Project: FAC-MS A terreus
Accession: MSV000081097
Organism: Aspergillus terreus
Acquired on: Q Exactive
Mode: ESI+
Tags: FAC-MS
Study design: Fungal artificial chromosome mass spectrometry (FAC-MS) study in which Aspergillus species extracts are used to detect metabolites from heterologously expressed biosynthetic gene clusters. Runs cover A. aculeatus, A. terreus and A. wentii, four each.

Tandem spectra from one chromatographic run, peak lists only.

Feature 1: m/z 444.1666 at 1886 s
• 203.034:100
• 204.038:6
• 221.045:5
• 249.040:6
• 303.066:13
• 317.117:12
• 345.112:19
• 349.071:14
• 391.118:16
• 409.129:10

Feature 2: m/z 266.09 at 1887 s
• 120.045:69
• 120.081:18
• 146.024:10
• 148.039:4
• 222.092:4
• 248.082:4
• 249.066:100
• 250.069:7
• 250.086:6
• 266.093:40

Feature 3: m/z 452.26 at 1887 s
• 180.066:8
• 196.061:91
• 197.064:7
• 225.066:78
• 226.070:8
• 230.118:9
• 244.134:100
• 245.137:9
• 258.149:16
• 301.191:15

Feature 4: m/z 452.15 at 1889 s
• 180.066:5
• 196.061:76
• 225.066:67
• 226.069:5
• 230.118:9
• 244.133:100
• 245.137:4
• 258.149:18
• 301.191:16

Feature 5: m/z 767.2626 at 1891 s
• 249.066:24
• 261.066:6
• 278.093:25
• 323.118:15
• 366.124:100
• 367.127:14
• 384.135:14

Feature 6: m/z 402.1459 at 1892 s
• 120.045:81
• 132.045:8
• 159.056:100
• 249.066:65
• 261.066:8
• 265.061:70
• 278.093:86
• 279.096:6
• 296.103:44
• 384.135:31

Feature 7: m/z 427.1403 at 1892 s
• 131.049:9
• 159.044:11
• 175.039:6
• 203.034:100
• 204.038:7
• 275.071:10
• 303.066:11
• 309.076:7
• 317.117:13
• 345.112:8

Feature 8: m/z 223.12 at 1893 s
• 59.050:5
• 149.024:100
• 150.027:5
• 177.055:14
• 186.092:23
• 187.095:6
• 204.102:5
• 207.089:8
• 223.116:38

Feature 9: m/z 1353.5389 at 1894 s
• 110.072:35
• 121.029:46
• 237.099:7
• 291.138:9
• 319.133:13
• 347.127:19
• 365.138:100
• 366.141:9
• 709.262:8
• 844.330:8

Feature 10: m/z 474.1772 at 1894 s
• 203.034:19
• 259.076:30
• 275.070:78
• 287.071:88
• 288.074:10
• 303.065:100
• 304.069:10
• 321.076:18
• 331.060:12
• 349.071:39

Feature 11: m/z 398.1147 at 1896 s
• 105.034:18
• 121.029:100
• 150.055:18
• 225.066:13
• 249.066:24
• 265.061:4
• 278.093:10
• 398.115:11

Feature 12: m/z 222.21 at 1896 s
• 59.050:9
• 149.023:100
• 168.081:6
• 177.055:12
• 186.092:57
• 187.095:6
• 192.066:5
• 204.102:11
• 205.086:6
• 207.089:22

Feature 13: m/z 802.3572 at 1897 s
• 249.066:22
• 261.066:7
• 278.093:24
• 323.118:14
• 366.124:100
• 367.127:12
• 384.135:20

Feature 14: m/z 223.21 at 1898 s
• 59.050:5
• 149.023:100
• 150.027:7
• 177.055:14
• 187.095:6

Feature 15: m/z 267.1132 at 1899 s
• 98.985:9
• 120.045:88
• 120.081:22
• 146.024:13
• 148.039:6
• 222.113:16
• 249.066:32
• 250.069:15
• 250.086:7
• 267.113:100

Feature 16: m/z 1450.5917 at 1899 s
• 110.072:38
• 121.029:38
• 347.127:20
• 365.138:81
• 709.263:24
• 816.336:29
• 826.319:18
• 844.330:53
• 872.325:100
• 873.328:17

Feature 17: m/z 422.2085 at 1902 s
• 120.045:6
• 166.050:9
• 214.086:5
• 225.066:12
• 285.160:100
• 286.163:11
• 303.171:5
• 373.107:5
• 422.208:5

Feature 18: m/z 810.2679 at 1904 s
• 249.066:20
• 261.066:6
• 278.093:25
• 323.118:14
• 366.124:100
• 367.127:9
• 384.135:17

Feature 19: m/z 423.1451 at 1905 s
• 166.050:68
• 225.066:75
• 226.070:23
• 285.160:100
• 286.163:32
• 287.070:26
• 319.060:18
• 329.117:29
• 347.128:23
• 373.107:37

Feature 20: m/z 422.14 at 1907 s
• 166.050:80
• 198.076:14
• 225.066:100
• 226.070:7
• 285.160:32
• 287.070:5
• 329.117:6
• 347.128:4
• 373.107:7

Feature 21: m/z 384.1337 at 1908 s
• 249.066:93
• 250.070:7
• 261.066:18
• 278.093:28
• 323.118:31
• 366.124:100
• 367.127:12

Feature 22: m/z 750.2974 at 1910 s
• 60.082:6
• 127.033:11
• 185.098:10
• 186.106:100
• 196.112:5
• 230.096:28
• 521.208:4

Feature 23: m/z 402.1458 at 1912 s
• 120.045:84
• 132.045:10
• 136.076:12
• 159.056:100
• 249.066:95
• 261.066:11
• 278.093:89
• 296.103:42
• 384.135:65
• 402.146:14

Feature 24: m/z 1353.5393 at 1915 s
• 110.072:36
• 121.029:49
• 243.102:12
• 319.133:15
• 347.127:44
• 365.138:100
• 366.142:9
• 681.267:8
• 709.262:8
• 872.324:8

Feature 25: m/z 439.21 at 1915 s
• 214.123:100
• 215.126:10
• 225.066:19
• 226.070:7

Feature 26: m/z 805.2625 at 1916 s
• 166.050:84
• 167.053:4
• 198.076:41
• 225.066:100
• 226.070:6
• 366.124:15
• 367.127:6

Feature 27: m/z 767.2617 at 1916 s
• 249.066:23
• 261.066:7
• 278.093:22
• 323.118:13
• 329.117:8
• 347.127:5
• 366.124:100
• 367.127:12
• 384.135:16

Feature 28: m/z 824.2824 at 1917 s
• 225.066:4
• 249.066:23
• 261.066:5
• 278.093:25
• 323.118:14
• 366.124:100
• 367.127:9
• 384.134:19

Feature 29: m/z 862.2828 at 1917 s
• 166.050:77
• 198.077:45
• 225.066:100
• 226.070:5

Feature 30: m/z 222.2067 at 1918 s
• 59.050:10
• 149.023:100
• 177.055:16

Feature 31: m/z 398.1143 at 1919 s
• 105.034:40
• 121.029:100
• 134.060:7
• 150.055:22
• 225.066:4
• 249.066:35
• 265.061:21
• 278.093:9
• 380.103:5
• 398.114:16

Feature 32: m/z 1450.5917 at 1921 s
• 110.072:36
• 121.029:35
• 347.127:35
• 365.138:72
• 709.263:30
• 816.336:28
• 826.320:15
• 844.331:60
• 872.326:100
• 873.328:24

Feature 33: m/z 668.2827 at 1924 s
• 210.076:100
• 211.080:6
• 225.066:95
• 226.070:13
• 241.095:18
• 242.103:33
• 281.092:21
• 325.118:82
• 326.122:11
• 366.124:8

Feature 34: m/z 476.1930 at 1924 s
• 173.096:51
• 191.107:100
• 203.034:48
• 275.071:20
• 293.081:32
• 309.076:30
• 335.128:31
• 347.128:29
• 353.139:26
• 363.123:46

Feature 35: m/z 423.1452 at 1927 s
• 166.050:73
• 167.054:12
• 198.077:14
• 225.066:100
• 226.070:27
• 287.071:12
• 319.061:9
• 329.117:14
• 347.128:11
• 373.108:18

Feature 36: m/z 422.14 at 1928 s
• 166.050:66
• 180.066:9
• 198.076:14
• 225.066:100
• 226.069:7
• 373.107:5

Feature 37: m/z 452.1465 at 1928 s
• 196.061:36
• 210.076:38
• 225.066:100
• 226.070:7
• 244.134:5

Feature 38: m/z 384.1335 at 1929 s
• 249.066:93
• 250.070:7
• 261.066:19
• 278.093:28
• 323.118:30
• 366.124:100
• 367.127:13

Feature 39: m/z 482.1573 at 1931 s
• 105.034:11
• 210.076:64
• 225.066:15
• 226.071:24
• 241.061:100
• 242.064:7
• 432.120:8
• 450.130:5

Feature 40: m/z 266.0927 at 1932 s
• 225.066:34
• 248.082:4
• 249.066:100
• 250.070:8
• 266.093:43

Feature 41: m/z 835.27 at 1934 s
• 70.066:45
• 136.076:15
• 196.061:20
• 203.082:8
• 210.076:52
• 225.066:100
• 228.087:8
• 279.134:37
• 282.113:13
• 471.156:14

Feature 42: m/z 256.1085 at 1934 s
• 120.045:100
• 146.024:16
• 239.082:91
• 240.085:7

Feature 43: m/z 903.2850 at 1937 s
• 196.061:18
• 210.076:56
• 225.066:100
• 226.070:6
• 228.087:7

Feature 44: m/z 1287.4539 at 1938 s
• 136.076:5
• 196.061:8
• 210.076:54
• 225.066:100
• 226.070:7
• 228.087:8
• 279.134:26
• 282.113:8
• 471.156:10
• 609.235:6

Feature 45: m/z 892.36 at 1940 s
• 70.066:8
• 136.076:5
• 196.061:10
• 210.076:54
• 225.066:100
• 226.070:7
• 228.087:10
• 233.129:9
• 471.156:7

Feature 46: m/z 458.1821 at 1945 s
• 203.034:13
• 275.070:19
• 287.070:17
• 307.097:69
• 329.117:49
• 347.128:100
• 348.131:11
• 351.086:21
• 373.107:16
• 391.118:32

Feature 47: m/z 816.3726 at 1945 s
• 210.076:18
• 225.066:36
• 226.070:9
• 249.066:23
• 261.066:6
• 278.093:26
• 323.118:14
• 366.124:100
• 367.127:10
• 384.135:17

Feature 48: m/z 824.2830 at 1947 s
• 210.076:16
• 225.066:26
• 249.066:21
• 261.066:6
• 278.093:22
• 323.118:12
• 366.124:100
• 367.127:11
• 384.135:21

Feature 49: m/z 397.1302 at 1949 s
• 105.034:100
• 121.029:5
• 122.060:15
• 233.071:47
• 249.066:19
• 275.093:7
• 276.077:33

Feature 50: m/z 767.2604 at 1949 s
• 210.076:12
• 225.066:25
• 226.069:5
• 249.066:27
• 261.066:7
• 278.093:23
• 323.118:15
• 366.124:100
• 367.127:16
• 384.134:17

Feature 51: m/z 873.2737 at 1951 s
• 166.050:5
• 196.061:11
• 210.076:40
• 225.066:100
• 226.070:6
• 228.087:8

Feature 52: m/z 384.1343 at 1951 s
• 249.066:89
• 250.070:6
• 261.066:17
• 278.093:27
• 323.118:27
• 366.124:100
• 367.127:11
• 384.135:4

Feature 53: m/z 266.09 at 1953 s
• 225.066:100
• 226.070:6
• 249.066:48
• 266.093:22

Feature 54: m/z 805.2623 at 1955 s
• 166.050:14
• 225.066:100
• 226.070:8
• 366.124:15

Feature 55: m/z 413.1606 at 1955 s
• 131.049:19
• 159.044:48
• 161.096:4
• 173.096:5
• 191.107:6
• 203.034:100
• 204.037:6
• 275.070:6
• 289.122:4
• 317.117:10

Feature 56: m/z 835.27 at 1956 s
• 70.066:10
• 196.061:27
• 210.076:37
• 225.066:100
• 226.070:9
• 228.087:10
• 279.134:7
• 366.124:7

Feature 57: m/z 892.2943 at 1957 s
• 196.061:37
• 210.076:40
• 225.066:100
• 226.070:5
• 228.087:12

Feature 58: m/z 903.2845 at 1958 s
• 196.061:41
• 210.076:39
• 225.066:100
• 226.069:6
• 228.087:11

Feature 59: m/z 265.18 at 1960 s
• 88.076:18
• 121.065:5
• 149.060:6
• 225.066:100
• 249.066:95

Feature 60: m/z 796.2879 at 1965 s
• 196.061:5
• 225.066:18
• 249.066:23
• 261.066:6
• 278.093:28
• 323.118:14
• 366.123:100
• 367.127:12
• 384.134:17
